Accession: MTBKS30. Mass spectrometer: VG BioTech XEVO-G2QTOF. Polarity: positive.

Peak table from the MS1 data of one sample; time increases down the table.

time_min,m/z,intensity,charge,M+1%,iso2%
7.98,509.238,5.3e2,-,-,-
7.98,112.520,3.3e2,-,-,-
7.98,111.522,4.6e2,-,-,-
7.99,267.179,5.1e2,-,-,-
7.99,453.281,3.9e2,-,-,-
7.99,285.185,8.4e2,-,-,-
8.01,509.226,3.7e2,-,-,-
8.01,158.959,3.8e2,-,-,-
8.01,184.987,6.7e2,-,-,-
8.02,90.506,4.5e2,-,-,-
8.03,139.989,5.2e2,-,-,-
8.03,158.964,4.3e2,-,-,-
8.04,113.014,3.4e2,-,-,-
8.04,184.981,4.6e2,-,-,-
8.04,281.248,3.9e2,-,-,-
8.08,139.985,4.6e2,-,-,-
8.09,158.003,3.9e2,-,-,-
8.09,158.962,5.2e2,-,-,-
8.09,184.990,4.0e2,-,-,-
8.09,129.129,3.4e2,-,-,-
8.11,184.995,3.2e2,-,-,-
8.11,90.507,5.2e2,-,-,-
8.13,139.990,4.7e2,-,-,-
8.13,158.965,3.9e2,-,-,-
8.13,141.984,3.6e2,-,-,-
8.13,139.986,4.2e2,-,-,-
8.15,139.990,4.8e2,-,-,-
8.16,90.509,3.3e2,-,-,-
8.17,90.506,5.5e2,-,-,-
8.17,279.231,3.5e2,-,-,-
8.18,281.250,3.8e2,-,-,-
8.20,139.992,3.9e2,-,-,-
8.20,279.234,3.3e2,-,-,-
8.21,184.987,7.3e2,-,-,-
8.22,325.239,3.9e2,-,-,-
8.23,111.521,3.7e2,-,-,-
8.23,113.017,3.3e2,-,-,-
8.23,90.508,4.8e2,-,-,-
8.24,112.523,3.2e2,-,-,-
8.24,158.003,3.2e2,-,-,-
8.29,139.989,5.5e2,-,-,-
8.30,90.504,3.4e2,-,-,-
8.31,141.985,3.3e2,-,-,-
8.33,281.251,3.8e2,-,-,-
8.34,112.519,4.4e2,-,-,-
8.34,139.985,3.4e2,-,-,-
8.34,111.522,5.0e2,-,-,-
8.35,184.988,5.6e2,-,-,-
8.36,149.930,3.5e2,-,-,-
8.36,91.504,3.4e2,-,-,-
8.36,110.023,3.6e2,-,-,-
8.37,90.506,5.0e2,-,-,-
8.38,158.959,3.3e2,-,-,-
8.39,186.983,3.3e2,-,-,-
8.41,139.986,4.4e2,-,-,-
8.41,130.051,3.3e2,-,-,-
8.41,184.987,7.2e2,-,-,-
8.41,158.004,3.6e2,-,-,-
8.41,90.506,4.3e2,-,-,-
8.42,112.519,3.2e2,-,-,-
8.43,158.000,3.6e2,-,-,-
8.43,297.241,3.5e2,-,-,-
8.45,113.018,3.4e2,-,-,-
8.46,111.518,3.1e2,-,-,-
8.47,90.504,3.6e2,-,-,-
8.48,90.508,4.3e2,-,-,-
8.49,181.121,3.9e2,-,-,-
8.49,158.963,4.5e2,-,-,-
8.50,163.037,3.1e2,-,-,-
8.51,181.122,6.7e2,-,-,-
8.51,139.989,6.0e2,1,17,35
8.51,90.509,4.6e2,-,-,-
8.52,111.522,5.3e2,-,-,-
8.52,113.018,3.5e2,-,-,-
8.52,213.148,3.7e2,-,-,-
8.52,213.153,3.8e2,-,-,-
8.54,163.039,3.2e2,-,-,-
8.55,90.507,5.8e2,-,-,-
8.56,181.123,3.7e2,-,-,-
8.56,213.151,3.2e2,-,-,-
8.57,184.987,5.6e2,-,-,-
8.58,111.521,6.0e2,-,-,-
8.58,186.985,3.3e2,-,-,-
8.58,158.962,4.5e2,-,-,-
8.58,279.230,3.9e2,1,19,-
8.58,186.984,3.6e2,-,-,-
8.60,90.504,4.2e2,-,-,-
8.62,141.983,3.3e2,-,-,-
8.63,279.233,3.3e2,-,-,-
8.64,113.019,3.6e2,-,-,-
8.64,184.991,4.4e2,-,-,-
8.64,184.986,8.4e2,-,-,-
8.67,112.520,4.5e2,-,-,-
8.69,279.233,4.2e2,-,-,-
8.72,90.507,5.2e2,-,-,-
8.72,186.984,3.6e2,-,-,-
8.72,113.017,3.5e2,-,-,-
8.73,111.522,4.7e2,-,-,-
8.73,90.507,6.8e2,-,-,-
8.74,110.020,3.6e2,-,-,-
8.74,158.962,3.9e2,-,-,-
8.75,141.983,3.2e2,-,-,-
8.76,111.523,4.4e2,-,-,-
8.77,112.519,3.9e2,-,-,-
8.77,223.989,3.2e2,-,-,-
8.77,451.154,3.2e2,-,-,-
8.78,141.982,3.2e2,-,-,-
8.78,113.017,3.4e2,-,-,-
8.79,158.961,3.8e2,-,-,-
8.79,112.521,3.1e2,-,-,-
8.80,147.932,3.1e2,-,-,-
8.81,279.236,3.1e2,-,-,-
8.82,156.993,3.2e2,-,-,-
8.82,141.982,3.2e2,-,-,-
8.83,158.961,4.0e2,-,-,-
8.86,112.518,4.0e2,-,-,-
8.87,279.231,3.9e2,-,-,-
8.87,139.988,8.1e2,-,-,-
8.87,113.017,4.2e2,-,-,-
8.88,279.235,4.8e2,-,-,-
8.89,139.992,5.6e2,-,-,-
8.89,297.241,3.7e2,-,-,-
8.89,90.506,7.3e2,-,-,-
8.90,184.986,7.6e2,-,-,-
8.93,91.504,3.7e2,-,-,-
8.94,279.232,3.8e2,-,-,-
8.95,158.963,3.3e2,-,-,-
8.95,112.519,5.4e2,-,-,-
8.95,186.981,3.4e2,-,-,-
8.99,90.507,5.4e2,-,-,-
8.99,113.017,3.4e2,-,-,-
8.99,139.988,7.2e2,-,-,-
8.99,184.983,7.4e2,-,-,-
8.99,163.040,3.2e2,-,-,-
9.01,158.963,3.2e2,-,-,-
9.02,163.041,3.4e2,-,-,-
9.02,91.502,3.2e2,-,-,-
9.06,91.505,3.9e2,-,-,-
9.06,112.519,3.8e2,-,-,-
9.06,186.981,3.7e2,-,-,-
9.07,184.984,8.6e2,-,-,-
9.08,163.040,3.2e2,-,-,-
9.08,284.332,5.7e2,-,-,-
9.09,478.292,8.7e2,-,-,-
9.10,90.509,3.8e2,-,-,-
9.11,112.522,3.9e2,-,-,-
9.11,91.504,3.2e2,-,-,-
9.12,284.329,4.2e2,-,-,-
9.12,186.980,4.1e2,-,-,-
9.12,158.957,3.3e2,-,-,-
9.12,521.336,4.4e2,-,-,-
9.13,111.519,3.7e2,-,-,-
9.14,521.329,3.6e2,-,-,-
9.14,521.346,5.0e2,1,22,-
9.14,139.984,3.5e2,-,-,-
9.14,112.519,3.6e2,-,-,-
9.14,113.017,4.2e2,-,-,-
9.16,521.345,4.8e2,-,-,-
9.18,353.269,3.6e2,-,-,-
9.19,520.341,5.7e2,1,43,-
9.21,139.986,5.4e2,-,-,-
9.22,112.519,4.8e2,-,-,-
9.22,158.961,3.6e2,-,-,-
9.23,113.018,3.6e2,-,-,-
9.24,184.984,8.1e2,-,-,-
9.24,111.524,4.6e2,-,-,-
9.25,141.982,3.8e2,-,-,-
9.25,112.516,3.4e2,-,-,-
9.26,186.980,4.4e2,-,-,-
9.28,186.982,3.9e2,-,-,-
9.29,478.292,3.1e2,1,30,-
9.30,184.986,8.0e2,-,-,-
9.30,520.349,4.0e2,-,-,-
9.30,90.506,7.0e2,-,-,-
9.32,141.985,4.0e2,-,-,-
9.33,326.380,3.6e2,1,25,-
9.34,520.337,6.8e2,-,-,-
9.34,158.962,3.1e2,-,-,-
9.38,326.375,3.8e2,-,-,-
9.39,186.983,3.7e2,-,-,-
9.39,141.984,3.8e2,-,-,-
9.39,90.504,3.6e2,-,-,-
9.41,113.017,4.5e2,-,-,-
9.42,130.050,3.6e2,-,-,-
9.42,141.985,3.8e2,-,-,-
9.42,163.038,3.2e2,-,-,-
9.44,91.504,3.9e2,-,-,-
9.44,186.979,4.6e2,-,-,-
9.48,90.506,7.5e2,-,-,-
9.48,186.982,4.2e2,-,-,-
9.48,158.961,3.1e2,-,-,-
9.49,113.016,3.8e2,-,-,-
9.51,112.518,4.4e2,-,-,-
9.52,255.232,4.2e2,-,-,-
9.52,186.979,3.2e2,-,-,-
9.56,111.522,6.6e2,-,-,-
9.57,186.982,4.3e2,-,-,-
9.59,141.982,3.5e2,-,-,-
9.59,139.991,3.6e2,-,-,-
9.61,354.410,8.7e2,-,-,-
